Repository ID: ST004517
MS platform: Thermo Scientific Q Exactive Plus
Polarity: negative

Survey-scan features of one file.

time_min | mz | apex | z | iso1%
4.54 | 431.2300 | 1.1e5 | 1 | 21
4.55 | 330.1674 | 8.7e5 | 1 | 16
4.55 | 329.0813 | 2.2e5 | 1 | 14
4.55 | 290.0881 | 1.2e5 | - | -
4.55 | 739.1874 | 1.6e5 | 1 | 41
4.56 | 181.0509 | 1.1e6 | 1 | 9
4.59 | 465.1042 | 1.2e5 | 1 | 26
4.59 | 235.1091 | 4.6e5 | 1 | 12
4.59 | 293.1511 | 2.5e5 | 1 | 14
4.59 | 284.1617 | 1.7e5 | 1 | 14
4.61 | 265.1197 | 4.9e5 | 1 | 14
4.61 | 261.1282 | 3.2e5 | 1 | 13
4.61 | 319.0971 | 2.7e5 | 1 | 17
4.61 | 259.0764 | 2.1e5 | 1 | 10
4.61 | 285.0620 | 1.8e5 | 1 | 11
4.61 | 288.1569 | 1.1e5 | - | -
4.62 | 265.0933 | 1.1e6 | 1 | 11
4.62 | 336.1206 | 2.4e5 | 1 | 15
4.62 | 387.1889 | 2.2e5 | 1 | 17
4.62 | 389.0731 | 1.8e5 | 1 | 20
4.62 | 437.1681 | 1.6e5 | 1 | 19
4.64 | 376.1187 | 3.4e5 | 1 | 13
4.64 | 243.0513 | 1.4e5 | - | -
4.66 | 275.0236 | 1.3e5 | - | -
4.67 | 342.0946 | 3.5e5 | - | -
4.67 | 394.1621 | 1.5e5 | 1 | 15
4.68 | 291.0990 | 1.5e5 | 1 | 20
4.68 | 324.0235 | 1.1e5 | - | -
4.70 | 399.0394 | 6.0e5 | 1 | 20
4.70 | 387.0937 | 2.4e5 | 1 | 19
4.70 | 586.2732 | 1.3e5 | 1 | 34
4.70 | 405.1412 | 1.1e5 | 1 | 17
4.71 | 451.1253 | 8.2e5 | 1 | 23
4.71 | 497.1307 | 5.3e5 | 1 | 24
4.71 | 403.1613 | 2.3e5 | 1 | 17
4.71 | 514.1208 | 2.1e5 | 1 | 29
4.73 | 260.1045 | 9.0e5 | 1 | 14
4.73 | 408.0763 | 8.8e5 | 1 | 19
4.73 | 468.1364 | 3.5e5 | 1 | 18
4.74 | 513.2348 | 2.1e5 | 1 | 22
